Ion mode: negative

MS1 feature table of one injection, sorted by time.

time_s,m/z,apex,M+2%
693,138.870,1.7e1,-
694,159.866,1.2e1,-
694,125.872,3.9e1,-
694,102.949,1.5e1,-
694,297.154,9.1e0,-
695,117.930,1.6e1,-
696,162.839,5.2e1,-
696,136.874,1.6e1,-
696,157.859,8.1e0,-
696,103.923,8.1e0,-
697,134.989,8.5e0,-
698,118.928,1.2e1,-
699,125.875,3.7e1,-
699,174.832,3.5e1,-
699,164.833,2.1e1,-
699,161.864,1.8e1,-
699,195.812,7.3e1,-
699,168.836,5.2e1,-
699,199.807,3.9e1,-
700,141.868,1.4e1,-
700,206.977,1.0e1,-
700,114.937,1.0e1,-
700,146.936,8.9e0,-
701,180.870,8.1e0,-
701,485.288,1.9e1,-
701,314.734,1.0e1,-
702,117.929,2.7e1,-
702,103.915,9.1e0,-
702,159.873,1.0e1,-
703,125.926,9.1e0,-
703,118.992,1.0e1,-
705,160.841,5.5e1,-
705,102.950,1.7e1,-
705,266.152,1.3e1,-
706,162.984,8.1e0,-
706,134.877,2.2e1,-
707,174.827,3.6e1,-
707,117.926,2.5e1,-
707,103.921,9.1e0,-
707,134.889,4.1e1,-
708,141.868,1.2e1,-
709,114.934,1.4e1,-
709,151.884,1.0e1,-
709,143.866,1.0e1,-
709,143.870,1.2e1,-
710,125.872,2.6e1,-
710,159.867,1.6e1,-
710,136.875,2.6e1,-
710,102.945,1.2e1,-
711,117.929,1.9e1,-
712,151.879,8.1e0,-
713,127.869,2.1e1,-
713,101.933,9.3e0,-
713,183.019,9.1e0,-
714,138.869,1.5e1,-
714,103.918,1.0e1,-
714,100.929,2.9e1,-
716,102.946,1.3e1,-
716,135.899,9.1e0,-
717,195.812,5.9e1,-
717,174.832,3.1e1,-
718,127.873,1.9e1,-
718,201.800,9.1e0,-
718,100.933,2.4e1,-
718,141.871,1.6e1,-
719,114.936,1.2e1,-
720,311.170,1.1e1,-
720,168.838,5.5e1,-
720,138.873,1.6e1,-
722,117.927,2.1e1,-
722,486.285,1.1e1,-
722,138.869,1.5e1,-
723,174.829,3.2e1,-
723,136.874,2.2e1,-
724,162.841,5.2e1,-
725,160.842,5.1e1,-
725,127.869,2.0e1,-
726,100.931,2.5e1,-
727,162.836,4.4e1,-
727,117.928,2.3e1,-
727,137.007,3.2e1,-
728,485.289,2.7e1,-
728,170.834,7.7e1,-
728,199.806,3.6e1,-
729,174.829,3.6e1,-
729,206.971,1.4e1,-
730,125.876,3.4e1,-
730,161.861,1.2e1,-
731,197.809,7.1e1,-
731,102.949,1.5e1,-
732,137.011,3.7e1,-
732,405.264,1.8e1,-
732,195.811,5.9e1,-
732,485.276,2.6e1,-
734,486.288,1.5e1,-
735,162.840,5.1e1,-
735,183.016,1.1e1,-
735,153.865,8.1e0,-
736,138.873,2.5e1,-
736,117.930,1.8e1,-
737,163.856,9.1e0,-
738,311.174,1.6e1,-
738,249.148,9.1e0,-
738,118.932,8.1e0,-
739,125.871,2.3e1,-
739,405.269,2.0e1,-
740,134.888,4.2e1,-
741,102.946,1.5e1,-
742,163.852,9.1e0,-
742,180.863,1.1e1,-
743,160.840,4.9e1,-
743,137.008,3.1e1,-
744,197.807,5.4e1,-
744,134.898,3.0e1,-
745,486.293,1.5e1,-
745,162.982,1.2e1,-
746,127.870,1.7e1,-
746,485.286,6.0e1,-
747,195.810,5.7e1,-
748,162.840,5.1e1,-
748,311.173,2.1e1,-
749,138.870,2.5e1,-
749,314.735,1.2e1,-
749,183.018,1.1e1,-
750,170.834,8.4e1,-
750,200.851,8.1e0,-
751,199.806,3.7e1,-
753,199.856,1.5e1,-
754,172.833,8.3e1,-
754,137.008,3.2e1,-
754,100.931,2.6e1,-
754,125.876,2.3e1,-
754,153.874,1.2e1,-
754,102.944,9.0e0,-
755,485.288,5.4e1,-
755,160.843,5.1e1,-
755,136.875,3.3e1,-
755,112.988,9.1e0,-
755,293.175,8.1e0,-
756,168.837,5.6e1,-
756,174.831,3.7e1,-
756,201.805,1.0e1,-
757,102.946,1.4e1,-
759,134.891,3.9e1,-
759,326.743,9.2e0,-
759,125.872,2.2e1,-
759,153.873,9.5e0,-
762,174.828,3.6e1,-
763,311.168,2.4e1,-
763,208.835,1.2e1,-
763,485.280,6.4e1,-
763,405.267,2.0e1,-
764,164.838,1.9e1,-
764,162.984,8.1e0,-
764,163.866,1.5e1,-
766,195.809,4.5e1,-
766,138.872,2.4e1,-
767,197.809,5.8e1,-
767,160.844,4.3e1,-
767,140.867,9.1e0,-
768,114.936,1.3e1,-
769,134.891,4.1e1,-
769,199.855,1.5e1,-
770,486.292,2.9e1,-
770,178.985,8.1e0,-
770,182.856,1.1e1,-
771,195.813,4.7e1,-
772,117.927,2.2e1,-
772,134.987,9.1e0,-
772,199.803,3.0e1,-
772,250.140,1.6e1,-
774,118.931,8.1e0,-
774,311.166,2.5e1,-
774,136.875,2.5e1,-
774,309.182,1.8e1,-
775,197.810,5.8e1,-
775,118.992,1.1e1,-
776,311.172,2.6e1,-
776,199.854,9.7e0,-
776,172.831,8.5e1,-
776,199.806,2.7e1,-
777,174.830,4.2e1,-
777,100.933,3.4e1,-
777,318.729,1.5e1,-
777,159.870,1.1e1,-
777,487.277,1.0e1,-
778,127.869,1.5e1,-
779,486.296,2.7e1,-
779,325.178,9.1e0,-
780,162.839,3.6e1,-
780,118.899,1.1e1,-
781,114.935,1.5e1,-
781,164.838,1.5e1,-
782,197.809,4.3e1,-
782,299.257,2.6e1,-
782,180.862,1.3e1,-
783,100.930,3.2e1,-
783,299.263,2.3e1,-
783,518.956,1.0e1,-
783,162.842,2.9e1,-
784,195.814,3.6e1,-
784,112.984,9.1e0,-
785,117.928,2.4e1,-
786,485.278,7.2e1,-
786,309.176,1.7e1,-
786,180.867,1.3e1,-
786,184.868,1.1e1,-
786,168.837,7.6e1,-
786,183.010,8.5e0,-
787,118.930,1.2e1,-
788,125.875,1.5e1,-
788,140.866,8.8e0,-
789,405.263,2.2e1,-
789,178.865,1.3e1,-
789,265.156,8.1e0,-
790,293.185,9.1e0,-
790,117.926,1.9e1,-
790,208.821,8.5e0,-
793,136.873,3.1e1,-
793,264.161,2.0e1,-
793,138.872,2.0e1,-
793,153.870,1.1e1,-
793,405.267,2.6e1,-
794,137.008,2.8e1,-
794,102.916,1.0e1,-
794,713.186,9.1e0,-
794,164.830,9.1e0,-
795,486.293,3.3e1,-
795,176.829,1.3e1,-
795,197.810,4.4e1,-
795,195.812,3.3e1,-
796,114.942,1.4e1,-
796,159.873,1.1e1,-
797,199.811,2.2e1,-
797,102.947,9.1e0,-
798,127.870,1.2e1,-
798,321.203,9.2e0,-
799,180.864,1.6e1,-
800,208.823,1.0e1,-
800,101.929,8.5e0,-
800,163.865,1.1e1,-
801,117.927,2.3e1,-
801,112.986,9.5e0,-
801,176.826,1.3e1,-
801,140.867,8.8e0,-
802,174.830,4.4e1,-
803,137.010,2.6e1,-
803,176.830,1.8e1,-
804,486.287,2.2e1,-
804,114.936,1.2e1,-
805,208.827,1.0e1,-
806,264.169,1.0e1,-
806,137.010,2.6e1,-
807,112.984,9.1e0,-
807,353.198,8.1e0,-
807,405.277,2.0e1,-
807,199.804,2.0e1,-
808,318.733,1.4e1,-
808,199.801,1.7e1,-
808,487.294,8.1e0,-
809,161.871,1.0e1,-
809,197.808,3.3e1,-
809,136.875,3.2e1,-
809,100.933,3.0e1,-
810,195.807,2.6e1,-
810,195.812,2.7e1,-
810,183.013,1.0e1,-
811,174.829,4.3e1,-
811,168.837,8.7e1,-
812,293.179,1.7e1,-
812,153.870,9.1e0,-
812,125.879,1.2e1,-
812,182.857,1.1e1,-
813,197.812,3.4e1,-
813,113.923,1.0e1,-
813,114.934,1.2e1,-
813,161.857,8.1e0,-
814,138.873,2.5e1,-
814,199.805,2.1e1,-
814,112.984,1.0e1,-
814,214.817,8.9e0,-
815,263.169,3.3e1,-
815,180.864,1.7e1,-
815,200.857,1.0e1,-
815,592.246,1.1e1,-
817,134.886,4.4e1,-
817,159.866,9.8e0,-
817,127.870,9.1e0,-
817,208.821,1.5e1,-
818,162.835,1.9e1,-
819,195.810,2.5e1,-
819,161.865,1.7e1,-
819,113.918,8.8e0,-
820,339.201,1.6e1,-
821,406.274,9.1e0,-
822,134.896,3.7e1,-
822,176.833,2.4e1,-
822,118.900,1.1e1,-
822,159.876,9.1e0,-
823,127.871,8.1e0,-
824,263.163,3.8e1,-
824,137.011,2.3e1,-
824,486.282,1.8e1,-
824,311.162,9.1e0,-
825,162.841,2.7e1,-
825,134.886,6.1e1,-
826,199.849,2.7e1,-
826,160.845,2.1e1,-
826,182.865,1.0e1,-
826,171.837,8.3e0,-
827,263.168,2.8e1,-
827,138.873,2.5e1,-
827,182.856,1.5e1,-
827,216.857,8.7e0,-
828,176.831,1.2e1,-
828,206.825,1.0e1,-
828,161.874,8.5e0,-
828,113.931,1.4e1,-
828,171.833,9.2e0,-
828,299.261,9.1e0,-
829,114.935,1.1e1,-
829,112.988,1.1e1,-
830,486.296,1.5e1,-
830,208.827,1.4e1,-
830,210.822,8.1e0,-
831,134.894,3.7e1,-
831,101.932,8.2e0,-
831,164.837,1.0e1,-
831,683.529,9.1e0,-
832,178.862,1.7e1,-
832,180.868,1.1e1,-
832,174.829,4.8e1,-
832,465.321,2.0e1,-
833,112.984,1.2e1,-
833,263.162,3.4e1,-
833,117.928,3.0e1,-
833,137.009,2.0e1,-
833,199.852,1.5e1,-
834,199.804,1.8e1,-
834,161.867,1.5e1,-
834,176.827,1.6e1,-
836,405.265,4.4e1,-
836,887.703,1.0e1,-
836,114.935,1.3e1,-
836,125.933,1.2e1,-
837,174.825,4.6e1,-
837,102.936,1.8e1,-
837,161.865,1.7e1,-
839,314.732,1.5e1,-
839,208.829,1.4e1,-
839,163.863,1.1e1,-
840,168.839,7.8e1,-
841,138.872,1.9e1,-
841,669.504,1.0e1,-
841,164.837,9.9e0,-
841,118.928,9.6e0,-
842,101.932,1.1e1,-
842,137.011,2.4e1,-
842,763.471,1.1e1,-
843,197.809,2.9e1,-
843,180.860,1.9e1,-
843,210.820,1.2e1,-
843,263.163,3.4e1,-
843,162.841,1.8e1,-
844,485.278,4.9e1,-
844,140.867,9.1e0,-
845,157.933,1.0e1,-
845,118.902,9.8e0,-
845,406.273,1.4e1,-
845,320.724,1.0e1,-
845,407.269,9.1e0,-
846,138.869,2.2e1,-
847,112.981,8.1e0,-
848,318.737,1.8e1,-
848,114.939,1.8e1,-
848,137.008,2.1e1,-
848,887.676,1.1e1,-
849,174.830,5.7e1,-
849,485.283,4.1e1,-
849,128.926,8.1e0,-
850,199.803,1.3e1,-
850,134.890,5.9e1,-
851,117.926,3.2e1,-
851,293.178,2.1e1,-
851,140.870,9.1e0,-
851,669.498,1.5e1,-
852,174.830,4.9e1,-
852,138.873,2.5e1,-
852,195.814,2.1e1,-
852,112.989,1.1e1,-
853,174.828,3.7e1,-
853,208.824,1.8e1,-
853,197.802,1.6e1,-
853,163.867,1.2e1,-
854,114.935,1.5e1,-
854,178.862,1.3e1,-
854,572.414,1.5e1,-
854,140.867,1.3e1,-
855,263.165,4.1e1,-
855,160.847,1.7e1,-
